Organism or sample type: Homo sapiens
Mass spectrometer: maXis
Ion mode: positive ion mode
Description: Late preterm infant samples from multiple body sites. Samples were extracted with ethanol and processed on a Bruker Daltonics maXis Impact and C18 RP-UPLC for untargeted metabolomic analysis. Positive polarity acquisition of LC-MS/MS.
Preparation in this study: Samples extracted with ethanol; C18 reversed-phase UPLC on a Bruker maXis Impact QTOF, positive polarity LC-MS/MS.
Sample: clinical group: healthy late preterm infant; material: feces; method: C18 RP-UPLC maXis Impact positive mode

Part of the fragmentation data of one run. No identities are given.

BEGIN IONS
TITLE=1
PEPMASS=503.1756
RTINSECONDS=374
99.0426 2
105.0310 12
149.0551 100
150.0584 10
193.0793 5
282.0740 3
END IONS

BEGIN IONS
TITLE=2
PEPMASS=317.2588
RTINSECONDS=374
95.0822 2
105.0302 39
106.0336 3
149.0550 100
150.0584 10
END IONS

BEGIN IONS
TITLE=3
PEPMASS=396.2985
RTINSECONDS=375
81.0684 6
85.0264 100
105.0314 6
109.0983 7
133.0966 12
144.0969 17
149.0545 8
197.0040 6
215.0152 6
217.1907 7
277.0957 9
355.2036 8
373.2153 7
396.2985 91
END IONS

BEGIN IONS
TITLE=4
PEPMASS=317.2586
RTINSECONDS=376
95.0826 2
105.0304 39
106.0336 3
149.0549 100
150.0582 10
END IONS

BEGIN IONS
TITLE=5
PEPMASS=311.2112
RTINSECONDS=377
93.0672 4
95.0474 4
105.0302 44
109.0997 3
121.0610 4
125.0911 4
133.0963 5
140.9894 4
149.0548 100
151.1066 4
165.1235 5
275.1913 7
293.2013 82
294.2050 13
END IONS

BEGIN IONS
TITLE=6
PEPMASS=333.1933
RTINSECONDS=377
105.0300 31
106.0343 3
149.0551 100
150.0581 11
197.0046 3
215.0154 5
END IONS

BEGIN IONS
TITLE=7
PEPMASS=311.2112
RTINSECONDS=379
81.0681 3
83.0837 3
93.0680 3
97.0977 3
105.0304 23
107.0813 5
121.0608 3
125.0910 5
149.0546 52
151.1068 3
193.1154 3
275.1912 5
293.2007 100
294.2039 17
END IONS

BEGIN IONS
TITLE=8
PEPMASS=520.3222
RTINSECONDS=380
86.0938 5
104.1038 28
124.9956 7
163.0698 3
184.0668 100
185.0703 6
258.1004 3
337.2631 3
502.3119 4
520.3232 19
END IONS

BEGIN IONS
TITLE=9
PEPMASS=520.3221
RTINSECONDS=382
86.0943 4
104.1033 24
105.0295 2
124.9962 7
149.0540 2
163.0710 3
184.0666 100
185.0696 6
258.1014 3
337.2620 3
502.3118 4
520.3225 21
END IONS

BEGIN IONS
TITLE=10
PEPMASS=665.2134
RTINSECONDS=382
337.0931 66
338.0962 13
351.1081 100
352.1114 21
353.1125 3
END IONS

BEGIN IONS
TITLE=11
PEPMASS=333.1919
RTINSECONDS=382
105.0301 32
106.0330 4
149.0547 100
150.0586 13
164.0704 2
197.0053 3
215.0152 3
333.1897 2
END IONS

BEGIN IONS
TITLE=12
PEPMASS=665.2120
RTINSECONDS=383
337.0928 71
338.0953 15
351.1078 100
352.1114 21
353.1136 3
663.4062 2
END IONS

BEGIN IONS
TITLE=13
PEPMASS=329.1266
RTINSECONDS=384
91.0520 3
105.0303 32
106.0329 3
119.0451 38
120.0481 2
149.0545 100
150.0578 6
163.0695 57
164.0734 8
165.0750 2
END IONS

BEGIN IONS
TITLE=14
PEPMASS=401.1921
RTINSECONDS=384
95.0846 5
105.0302 32
139.1044 5
147.0401 5
149.0552 26
221.0705 8
271.0616 6
289.0704 6
345.1308 21
399.2942 26
401.1909 100
END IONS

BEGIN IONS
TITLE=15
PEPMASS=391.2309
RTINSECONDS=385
95.0820 5
105.0315 7
119.0448 5
149.0535 17
163.0674 10
247.0725 5
391.2322 100
END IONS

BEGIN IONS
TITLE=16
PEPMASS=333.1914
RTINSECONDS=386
95.0824 2
105.0296 31
149.0543 100
150.0578 12
197.0069 2
215.0144 6
333.1896 10
END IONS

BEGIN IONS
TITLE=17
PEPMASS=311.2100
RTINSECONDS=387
81.0674 6
95.0464 5
95.0833 4
105.0296 50
109.0986 6
123.0393 8
149.0543 100
151.1066 6
165.0848 93
166.0875 10
179.0996 14
193.1145 36
194.1197 5
263.1907 5
END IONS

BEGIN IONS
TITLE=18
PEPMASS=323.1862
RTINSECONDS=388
109.0011 11
136.9946 100
137.9976 4
155.0043 14
211.0652 4
END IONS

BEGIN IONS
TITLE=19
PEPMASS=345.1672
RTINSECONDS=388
95.0808 4
105.0300 51
106.0351 7
149.0525 4
158.9747 4
163.0695 46
164.0726 7
215.0349 8
233.0478 18
289.1068 39
290.1115 5
345.1673 100
END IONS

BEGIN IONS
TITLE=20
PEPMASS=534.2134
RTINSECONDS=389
105.0299 9
113.0554 3
149.0539 100
150.0574 12
193.0781 10
347.0961 3
351.1298 3
END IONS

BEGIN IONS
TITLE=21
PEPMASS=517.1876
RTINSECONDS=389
105.0292 12
113.0546 3
149.0540 100
150.0575 12
193.0775 5
351.1302 2
END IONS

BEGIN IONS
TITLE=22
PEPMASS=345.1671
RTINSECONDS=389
105.0297 100
106.0335 14
131.0791 3
147.1097 4
149.0532 5
159.1084 4
163.0693 92
164.0728 14
209.1215 4
215.0336 8
233.0487 13
289.1058 25
290.1117 5
345.1655 68
END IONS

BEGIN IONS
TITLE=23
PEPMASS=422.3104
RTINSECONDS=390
81.0680 15
85.0254 52
95.0830 16
107.0786 6
109.0984 11
119.0805 5
123.1140 8
131.0802 6
135.1095 7
144.0957 23
149.0509 10
152.9898 5
180.9827 11
422.3084 100
END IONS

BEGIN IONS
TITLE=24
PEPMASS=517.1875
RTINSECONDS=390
104.1041 3
105.0300 12
113.0545 5
149.0537 100
150.0566 10
184.0635 2
193.0774 8
459.2315 8
460.2338 2
515.2750 2
END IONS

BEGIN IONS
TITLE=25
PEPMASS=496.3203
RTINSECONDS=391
86.0935 5
104.1032 24
124.9949 6
184.0658 100
185.0689 6
258.0991 2
313.2618 5
478.3107 3
496.3201 17
END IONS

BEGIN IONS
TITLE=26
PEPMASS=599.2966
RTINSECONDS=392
98.9797 4
135.1142 3
155.0037 14
173.0147 5
261.0292 4
265.2421 5
335.0614 4
339.2757 100
340.2794 28
341.2803 3
END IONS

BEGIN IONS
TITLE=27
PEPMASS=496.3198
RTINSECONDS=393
86.0932 5
104.1028 24
124.9946 7
184.0657 100
185.0691 6
258.0999 3
313.2604 4
478.3105 4
496.3196 16
END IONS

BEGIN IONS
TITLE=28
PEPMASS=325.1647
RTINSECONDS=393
95.0827 5
98.9799 46
105.0311 8
110.9795 28
131.0786 4
136.9946 27
138.9728 65
149.0530 9
155.0045 7
156.9833 100
213.0426 6
215.0084 6
223.0667 7
323.1679 4
END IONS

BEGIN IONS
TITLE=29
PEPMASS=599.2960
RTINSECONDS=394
98.9806 5
135.1119 4
155.0040 15
173.0138 6
261.0264 3
261.1006 4
265.2399 3
317.0475 3
335.0613 3
339.2753 100
340.2795 23
341.2790 4
365.1206 5
597.3248 3
END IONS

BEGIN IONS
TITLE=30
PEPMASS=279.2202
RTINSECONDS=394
67.0528 44
79.0515 19
81.0673 98
93.0662 25
95.0822 100
107.0811 24
109.0968 29
121.0966 19
123.1118 11
131.0805 17
135.1121 17
145.0948 13
149.1259 12
173.1247 13
END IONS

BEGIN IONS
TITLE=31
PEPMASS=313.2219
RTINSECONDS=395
105.0292 35
149.0536 100
150.0569 5
313.2218 12
END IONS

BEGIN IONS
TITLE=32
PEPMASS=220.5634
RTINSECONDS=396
77.0341 9
95.0457 12
105.0301 72
106.0335 6
150.9776 15
160.9825 14
165.9866 5
168.9893 5
178.9946 31
191.0114 4
197.0036 72
209.0130 4
215.0132 100
217.0658 7
END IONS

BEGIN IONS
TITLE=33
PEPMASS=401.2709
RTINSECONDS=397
105.0279 7
131.0781 1
133.0952 1
149.0553 1
163.0686 14
164.0715 1
231.1331 1
343.1157 1
399.2950 3
401.2698 100
END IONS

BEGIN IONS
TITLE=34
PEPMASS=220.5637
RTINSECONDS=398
56.9635 5
95.0457 18
105.0296 86
106.0396 6
150.9775 28
160.9846 16
168.9865 9
178.9942 32
197.0042 63
198.0066 5
209.0184 5
215.0132 100
END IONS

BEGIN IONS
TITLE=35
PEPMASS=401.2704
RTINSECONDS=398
85.0244 7
93.0665 1
105.0285 9
105.0647 2
127.0324 2
149.0524 2
163.0679 12
164.0741 2
171.0238 1
199.0152 4
215.0109 3
231.1330 2
399.2942 6
401.2702 100
END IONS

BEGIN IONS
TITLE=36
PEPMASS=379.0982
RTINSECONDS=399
105.0290 71
106.0320 6
163.0681 100
164.0716 10
379.0981 3
END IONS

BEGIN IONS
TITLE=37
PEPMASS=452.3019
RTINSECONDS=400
89.0558 21
101.0918 8
107.0663 11
111.0389 13
145.1161 30
155.0632 100
156.0664 9
157.0792 26
163.1253 45
173.0727 16
217.0978 19
255.1487 11
261.1196 9
317.1820 26
END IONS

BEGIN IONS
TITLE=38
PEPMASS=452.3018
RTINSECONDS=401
89.0561 19
101.0923 10
105.0294 12
111.0395 16
145.1161 30
155.0631 100
157.0784 27
163.1255 35
173.0733 12
217.0974 19
255.1493 11
261.1213 9
295.0594 12
317.1807 20
END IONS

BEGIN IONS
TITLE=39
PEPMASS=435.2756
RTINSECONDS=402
89.0561 19
105.0288 5
107.0661 7
111.0391 13
145.1158 12
155.0634 100
156.0670 10
157.0776 20
163.1261 15
173.0741 13
217.0986 8
261.1241 7
266.2717 13
317.1818 10
END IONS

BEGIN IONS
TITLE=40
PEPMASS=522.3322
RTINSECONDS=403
86.0926 4
104.1024 22
105.1056 2
124.9934 5
184.0650 100
185.0672 5
258.0984 3
339.2733 4
504.3255 4
522.3323 21
END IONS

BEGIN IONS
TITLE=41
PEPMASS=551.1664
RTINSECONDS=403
105.0291 11
149.0529 100
150.0563 10
163.0682 2
193.0775 7
END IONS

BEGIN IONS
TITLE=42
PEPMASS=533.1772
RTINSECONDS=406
105.0288 86
149.0532 11
163.0679 100
164.0712 12
215.0127 12
301.0956 26
362.1114 68
381.0834 13
399.0934 49
400.0963 11
503.1151 72
504.1183 24
521.1241 27
522.1280 9
END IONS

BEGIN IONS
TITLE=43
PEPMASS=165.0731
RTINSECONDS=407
77.0360 23
78.0390 3
95.0450 32
96.0485 4
105.0304 100
106.0335 14
END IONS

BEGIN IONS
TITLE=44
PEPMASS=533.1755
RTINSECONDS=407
105.0287 86
149.0525 14
163.0675 100
164.0708 11
215.0121 13
301.0954 26
362.1108 63
363.1135 9
381.0821 13
399.0923 47
400.0952 11
503.1135 74
504.1171 23
521.1229 25
END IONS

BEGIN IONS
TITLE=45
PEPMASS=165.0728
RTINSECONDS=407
77.0360 22
78.0388 2
95.0448 34
96.0483 3
105.0301 100
106.0329 15
END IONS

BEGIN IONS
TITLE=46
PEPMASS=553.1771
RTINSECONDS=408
105.0285 3
106.0442 3
149.0526 7
150.0548 1
163.0670 5
164.0713 1
333.0301 1
333.0784 24
334.0815 4
370.2798 1
388.2861 2
431.1466 15
432.1522 4
553.1784 100
END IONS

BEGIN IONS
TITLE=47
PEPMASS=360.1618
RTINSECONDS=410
105.0282 95
106.0316 7
163.0668 100
164.0705 10
178.9922 3
197.0020 7
215.0116 11
END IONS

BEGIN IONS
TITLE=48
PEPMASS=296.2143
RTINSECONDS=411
81.0299 69
81.0667 52
83.0461 39
93.0652 43
95.0445 50
95.0806 33
105.0652 42
107.0808 38
119.0797 37
133.0933 44
151.1045 100
165.1188 80
197.0015 45
215.0123 57
END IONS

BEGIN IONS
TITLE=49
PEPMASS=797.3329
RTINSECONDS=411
133.0789 3
365.1169 50
366.1211 11
455.2018 100
456.2052 25
457.2059 4
793.4384 7
793.9372 16
794.4387 8
794.9399 3
END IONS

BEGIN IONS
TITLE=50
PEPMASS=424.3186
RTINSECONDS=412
81.0658 3
85.0242 67
86.0278 5
93.0647 3
95.0807 5
97.0973 3
109.0944 5
123.1121 2
133.0947 3
135.1097 2
144.0936 17
147.1086 2
263.2217 3
424.3188 100
END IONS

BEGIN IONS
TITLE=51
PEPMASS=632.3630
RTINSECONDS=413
89.0550 57
102.0617 26
121.0577 38
124.0743 28
133.0785 100
144.0693 18
147.0715 18
165.0821 17
177.1021 45
247.1918 42
291.2169 24
337.1866 19
407.1820 22
451.2056 20
END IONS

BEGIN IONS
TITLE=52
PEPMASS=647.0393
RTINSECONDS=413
89.0556 60
102.0624 24
121.0577 34
124.0739 26
133.0784 100
144.0687 20
147.0715 17
165.0821 18
177.1024 42
247.1917 39
291.2152 32
407.1815 18
451.2046 23
495.2298 18
END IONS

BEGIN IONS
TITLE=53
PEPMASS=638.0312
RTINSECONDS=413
89.0554 64
121.0582 40
124.0743 20
133.0782 100
144.0697 33
165.0816 29
166.0813 23
177.1022 61
247.1927 47
291.2159 34
337.1880 31
407.1809 28
451.2060 30
495.2305 21
END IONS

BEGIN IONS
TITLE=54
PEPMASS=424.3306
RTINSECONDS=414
69.0694 2
83.0831 3
85.0267 86
86.0301 3
95.0832 6
97.0977 4
109.0985 3
123.1144 4
133.0976 4
144.0981 14
263.2353 3
319.1852 3
337.1961 11
424.3304 100
END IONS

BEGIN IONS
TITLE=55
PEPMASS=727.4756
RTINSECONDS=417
89.0621 56
102.0702 21
121.0675 34
124.0836 23
133.0889 100
147.0838 15
155.1031 15
165.0947 21
177.1162 51
247.2113 59
291.2386 43
724.4439 54
724.9474 45
725.4503 25
END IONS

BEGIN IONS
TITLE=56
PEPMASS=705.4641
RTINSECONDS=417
89.0621 46
102.0700 18
121.0674 34
124.0836 25
133.0890 100
147.0839 13
155.1026 16
165.0947 19
177.1163 48
247.2111 54
291.2384 41
702.4309 52
702.9328 44
703.4359 22
END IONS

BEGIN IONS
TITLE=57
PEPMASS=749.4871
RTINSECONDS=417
89.0621 53
102.0704 17
121.0676 24
124.0839 19
133.0890 100
144.0804 20
165.0946 17
166.0945 19
177.1163 51
247.2109 52
291.2382 47
746.4573 64
746.9618 55
747.4632 27
END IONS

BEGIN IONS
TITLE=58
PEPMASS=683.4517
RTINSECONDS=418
89.0623 53
102.0703 19
121.0676 37
124.0837 24
133.0889 100
147.0831 15
155.1032 17
165.0949 23
177.1163 45
247.2114 53
291.2383 40
680.4174 63
680.9200 45
681.4198 24
END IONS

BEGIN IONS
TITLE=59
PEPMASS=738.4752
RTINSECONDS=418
89.0620 58
121.0679 23
133.0889 100
144.0805 28
147.0831 17
165.0944 18
166.0944 23
177.1164 48
221.1437 17
247.2111 61
291.2380 48
407.2134 26
451.2388 31
495.2681 21
END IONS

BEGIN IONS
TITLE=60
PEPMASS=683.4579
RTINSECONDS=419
89.0633 54
102.0719 22
121.0691 40
124.0852 22
133.0907 100
147.0858 16
155.1051 15
165.0966 20
177.1184 46
247.2146 59
291.2422 40
680.4263 84
680.9272 64
681.4302 30
END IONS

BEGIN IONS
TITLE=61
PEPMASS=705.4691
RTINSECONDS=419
89.0633 57
102.0718 22
121.0690 37
124.0851 22
133.0905 100
144.0821 17
155.1051 17
165.0964 21
177.1186 52
247.2143 61
291.2419 45
702.4409 87
702.9413 66
703.4446 35
END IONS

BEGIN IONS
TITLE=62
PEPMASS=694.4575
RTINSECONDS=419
89.0637 60
121.0691 30
133.0908 100
144.0822 30
147.0856 19
165.0968 17
166.0961 24
177.1184 51
221.1465 17
247.2144 68
291.2419 49
407.2178 31
451.2462 39
495.2748 28
END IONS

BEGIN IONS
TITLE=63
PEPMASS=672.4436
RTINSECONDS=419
89.0634 66
121.0688 24
133.0907 100
144.0824 29
147.0860 21
165.0972 17
166.0965 25
177.1185 54
221.1458 14
247.2140 69
291.2422 50
407.2191 32
451.2459 45
495.2748 29
END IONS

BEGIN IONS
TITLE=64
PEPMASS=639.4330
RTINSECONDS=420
89.0632 56
102.0718 20
121.0693 44
124.0855 20
133.0906 97
147.0858 18
165.0966 24
177.1184 44
247.2145 54
248.2182 12
291.2425 36
636.3983 100
636.9003 72
637.4009 33
END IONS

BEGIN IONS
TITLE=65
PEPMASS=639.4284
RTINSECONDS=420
89.0635 48
102.0719 20
121.0695 40
124.0860 19
133.0913 85
147.0865 20
165.0974 18
177.1194 37
247.2155 51
291.2436 32
407.2206 12
636.4004 100
636.9018 63
637.4040 33
END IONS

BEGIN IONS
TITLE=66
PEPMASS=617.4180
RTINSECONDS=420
89.0637 46
102.0723 13
121.0695 40
124.0861 16
133.0914 72
147.0863 15
165.0975 20
177.1192 33
247.2158 45
291.2433 26
451.2479 12
614.3865 100
614.8884 63
615.3896 32
END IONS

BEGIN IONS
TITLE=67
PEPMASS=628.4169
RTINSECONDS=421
89.0637 67
121.0695 39
133.0911 100
144.0825 25
147.0858 22
165.0971 20
166.0971 19
177.1194 53
247.2155 72
291.2434 49
363.1898 18
407.2207 42
451.2485 47
495.2775 32
END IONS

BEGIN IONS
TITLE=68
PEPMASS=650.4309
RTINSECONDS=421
89.0638 63
121.0697 42
133.0915 100
144.0830 28
147.0861 18
165.0976 22
166.0975 22
177.1195 51
247.2157 68
291.2437 50
337.1178 29
407.2203 33
451.2480 39
495.2756 29
END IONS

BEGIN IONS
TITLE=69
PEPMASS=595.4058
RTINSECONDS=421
89.0634 43
102.0723 15
121.0695 46
124.0860 14
133.0915 69
147.0867 15
165.0977 15
177.1190 31
247.2154 42
291.2437 26
451.2482 11
592.3727 100
592.8751 64
593.3757 35
END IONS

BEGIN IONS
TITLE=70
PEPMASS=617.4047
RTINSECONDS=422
89.0638 7
102.0727 2
121.0697 6
133.0914 11
147.0863 3
165.0974 3
177.1194 5
247.2156 7
291.2435 4
451.2480 2
614.3863 16
614.8882 9
615.3903 5
617.3961 100
END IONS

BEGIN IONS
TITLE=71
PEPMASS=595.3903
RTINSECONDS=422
89.0638 7
102.0720 3
121.0696 6
133.0913 11
147.0864 2
165.0977 2
177.1189 5
247.2157 7
291.2436 4
451.2499 2
592.3734 16
592.8749 11
593.3760 5
595.3819 100
END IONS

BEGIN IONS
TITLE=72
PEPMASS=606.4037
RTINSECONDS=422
89.0640 71
121.0698 47
133.0914 100
144.0828 21
147.0861 23
165.0973 21
166.0974 20
177.1197 43
247.2157 79
291.2442 50
363.1924 17
407.2211 39
451.2471 50
495.2772 37
END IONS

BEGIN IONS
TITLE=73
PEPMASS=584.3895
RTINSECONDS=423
89.0635 58
121.0703 39
133.0912 100
144.0824 23
147.0861 22
166.0986 19
177.1198 41
247.2158 70
291.2441 37
407.2203 40
451.2482 47
495.2767 31
581.3552 65
582.3574 30
END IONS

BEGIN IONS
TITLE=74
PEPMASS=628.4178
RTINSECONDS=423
89.0641 68
121.0697 35
133.0911 100
144.0825 29
147.0863 18
165.0971 20
166.0970 21
177.1191 56
247.2150 63
291.2430 41
407.2210 39
451.2475 38
495.2754 24
625.3876 19
END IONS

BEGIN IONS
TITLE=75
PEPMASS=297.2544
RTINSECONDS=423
79.0574 9
81.0742 31
91.0580 10
93.0731 17
95.0903 53
107.0903 20
109.1052 31
121.1057 17
135.1227 15
147.1228 12
155.1496 26
169.1290 100
170.1330 11
183.1465 15
END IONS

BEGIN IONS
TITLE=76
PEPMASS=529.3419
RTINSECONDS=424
89.0637 7
121.0694 8
133.0912 9
147.0869 4
177.1183 4
247.2165 6
291.2425 3
341.3196 8
342.3213 5
407.2184 3
526.3308 18
526.8337 12
527.3351 7
529.3398 100
END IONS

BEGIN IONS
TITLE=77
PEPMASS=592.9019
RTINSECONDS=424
89.0635 70
102.0725 21
121.0698 67
133.0914 100
144.0835 26
147.0867 32
149.1022 19
165.0978 23
166.0979 19
177.1195 52
247.2155 72
291.2438 42
407.2198 24
451.2488 27
END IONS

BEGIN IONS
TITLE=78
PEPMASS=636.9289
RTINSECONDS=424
89.0635 77
121.0692 46
133.0913 100
144.0834 34
147.0856 20
149.1023 20
165.0976 27
166.0969 23
177.1194 48
247.2151 50
291.2428 41
337.1186 51
338.1222 29
451.2491 24
END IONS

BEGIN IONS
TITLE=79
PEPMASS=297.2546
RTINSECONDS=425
79.0589 5
81.0737 16
83.0893 4
93.0741 6
95.0902 32
107.0903 5
109.1054 14
121.1064 7
135.1225 7
169.1291 13
169.1656 32
183.1455 100
184.1490 10
251.2470 17
END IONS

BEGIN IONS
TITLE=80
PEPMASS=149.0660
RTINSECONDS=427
77.0415 18
95.0548 27
105.0057 5
105.0400 100
106.0421 10
149.0672 12
END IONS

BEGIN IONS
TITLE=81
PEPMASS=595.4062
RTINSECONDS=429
89.0645 3
121.0713 1
133.0923 3
144.0838 1
147.0881 1
149.0682 1
177.1213 2
261.2355 1
279.2472 1
451.2513 1
592.3795 2
592.8835 1
593.3836 1
595.4084 100
END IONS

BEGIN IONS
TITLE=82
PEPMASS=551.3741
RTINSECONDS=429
89.0643 2
121.0703 2
133.0918 3
165.0995 1
177.1212 2
247.2178 1
407.2221 1
425.2354 1
495.2806 1
548.3505 2
548.8528 1
549.3558 1
549.6826 1
551.3799 100
END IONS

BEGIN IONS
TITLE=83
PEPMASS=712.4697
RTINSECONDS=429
89.0647 8
121.0701 4
133.0917 11
144.0837 3
166.0985 4
177.1215 7
188.1131 3
261.2336 5
305.2626 5
709.4571 5
709.5340 5
709.9624 5
710.4660 4
712.4664 100
END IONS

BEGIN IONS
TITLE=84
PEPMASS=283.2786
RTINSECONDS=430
69.0746 30
81.0745 52
83.0902 68
93.0748 56
95.0914 82
97.0701 51
97.1065 45
107.0910 87
109.1075 41
121.1075 85
135.1238 100
149.1404 77
153.1369 33
163.1578 34
END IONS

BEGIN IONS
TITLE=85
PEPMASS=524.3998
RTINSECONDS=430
86.1018 4
104.1131 24
125.0065 5
133.0931 2
184.0832 100
185.0863 5
258.1250 3
341.3235 8
506.3874 5
521.3381 15
522.3394 8
524.4004 21
END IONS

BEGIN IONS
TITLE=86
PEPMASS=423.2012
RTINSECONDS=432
85.0331 4
105.0407 3
163.0628 2
163.0833 3
180.9981 4
301.1577 32
302.1582 5
339.2421 10
357.2540 11
371.2333 3
375.2635 3
420.3048 31
421.3037 7
423.2015 100
END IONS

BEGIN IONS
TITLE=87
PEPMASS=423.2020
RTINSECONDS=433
89.0658 5
133.0917 3
153.0021 3
162.9911 3
180.9997 6
301.1577 42
302.1609 5
339.2395 14
340.2433 3
357.2475 13
375.2605 6
420.3019 35
421.3032 10
423.2015 100
END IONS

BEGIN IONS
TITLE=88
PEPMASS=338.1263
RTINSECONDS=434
105.0378 47
135.1225 21
163.0380 22
193.1318 28
207.0677 30
251.0906 56
303.1347 22
318.2228 26
321.2293 25
338.1255 100
END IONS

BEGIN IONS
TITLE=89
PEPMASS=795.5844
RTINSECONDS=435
89.0642 1
133.0929 1
177.1229 1
792.5082 1
792.6381 1
793.0130 1
793.5148 1
793.5712 1
794.0157 1
795.5853 100
END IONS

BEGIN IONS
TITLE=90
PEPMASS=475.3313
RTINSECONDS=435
87.0488 2
89.0646 11
133.0920 9
142.0934 4
154.0943 5
177.1205 6
207.0652 3
251.0684 3
296.2081 3
450.8103 2
472.3224 28
472.8248 16
473.3687 78
475.3315 100
END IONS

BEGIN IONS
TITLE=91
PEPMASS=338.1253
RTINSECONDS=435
105.0394 31
161.0737 40
163.0352 19
163.0829 26
193.1309 30
207.0591 30
233.0819 51
249.1272 20
251.0933 57
277.1069 31
285.0806 17
321.1392 18
338.1258 100
END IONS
